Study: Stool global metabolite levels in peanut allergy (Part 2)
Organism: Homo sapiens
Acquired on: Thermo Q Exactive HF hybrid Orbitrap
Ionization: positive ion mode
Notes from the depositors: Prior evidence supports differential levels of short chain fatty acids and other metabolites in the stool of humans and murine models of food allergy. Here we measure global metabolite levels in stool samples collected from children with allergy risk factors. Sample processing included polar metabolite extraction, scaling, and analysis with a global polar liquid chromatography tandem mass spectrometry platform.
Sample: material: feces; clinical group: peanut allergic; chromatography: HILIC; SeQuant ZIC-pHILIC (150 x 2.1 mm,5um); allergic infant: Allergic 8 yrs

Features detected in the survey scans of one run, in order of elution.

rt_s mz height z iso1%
809 219.134 3.7e5 1 5
813 166.108 2.4e5 - -
815 147.113 7.0e5 1 3
815 198.965 1.2e5 - -
821 671.323 1.3e5 - -
825 319.162 3.7e5 1 7
826 227.067 3.0e5 1 6
828 148.097 4.4e5 1 3
828 246.182 2.5e5 1 9
828 236.184 1.8e5 - -
830 103.124 3.6e5 1 2
834 177.051 1.7e5 - -
835 97.992 2.1e5 - -
835 246.182 2.0e5 - -
835 263.159 1.5e5 1 10
835 74.061 1.4e5 - -
838 263.161 2.0e5 1 8
839 137.984 1.4e5 - -
844 277.103 4.0e5 1 6
846 236.184 2.0e5 - -
852 136.097 3.2e5 1 3
852 168.946 1.5e5 - -
855 205.119 1.6e5 - -
862 88.076 1.4e5 - -
867 137.984 1.7e5 1 5
873 128.108 1.2e5 - -
875 74.097 1.6e5 - -
877 180.045 2.0e5 - -
877 226.155 1.8e5 1 9
884 236.184 2.5e5 - -
884 248.077 2.2e5 1 5
889 876.296 7.4e5 1 30
889 180.160 1.1e5 - -
892 205.155 7.8e5 1 3
893 171.113 7.3e5 - -
893 213.099 5.8e5 - -
893 214.091 2.3e5 - -
893 166.108 2.2e5 - -
893 871.340 1.9e5 1 33
893 148.097 1.8e5 - -
893 101.108 1.4e5 - -
894 366.138 1.2e5 1 14
897 512.200 1.2e5 1 27
897 512.196 1.2e5 1 28
900 148.061 6.7e5 1 2
900 236.184 2.2e5 - -
902 142.939 4.5e5 - -
902 149.118 3.8e5 - -
902 215.016 1.9e5 - -
902 337.170 1.5e5 1 10
903 164.921 1.7e5 - -
903 337.173 1.1e5 1 14
905 263.160 3.0e5 1 7
915 236.184 2.3e5 - -
916 120.102 1.9e5 - -
917 263.161 1.5e5 - -
917 105.043 1.1e5 - -
922 176.103 6.7e5 - -
922 175.072 4.6e5 - -
923 89.072 1.1e5 - -
924 375.224 6.7e5 1 8
927 74.061 1.7e5 - -
928 106.087 5.3e5 - -
928 227.139 1.8e5 - -
930 92.071 5.8e5 - -
931 214.091 1.3e5 - -
932 117.103 4.9e5 - -
935 150.113 1.1e5 - -
937 236.184 2.4e5 - -
939 157.098 1.1e5 - -
941 175.072 3.5e5 - -
946 97.992 3.0e5 - -
947 214.091 1.6e5 1 9
953 705.238 2.6e5 1 23
956 705.739 1.3e5 2 44
962 183.113 1.3e5 - -
962 202.922 1.1e5 - -
963 136.097 5.1e5 - -
963 214.091 1.5e5 - -
968 187.108 1.1e5 - -
969 144.048 1.2e5 - -
969 120.973 1.2e5 - -
977 236.184 2.6e5 - -
978 166.108 5.2e5 - -
983 122.072 7.9e5 1 2
983 227.139 1.7e5 1 9
985 137.984 2.4e5 - -
986 236.184 3.1e5 - -
986 144.048 2.1e5 1 5
989 227.140 1.6e5 - -
991 214.091 1.1e5 - -
993 122.072 6.6e5 - -
994 122.082 1.7e5 - -
994 162.113 1.3e5 - -
1002 205.155 5.7e5 1 3
1007 266.116 1.7e5 - -
1012 236.184 2.4e5 - -
1013 130.087 1.7e5 - -
1015 298.186 1.5e5 1 13
1016 88.076 2.1e5 - -
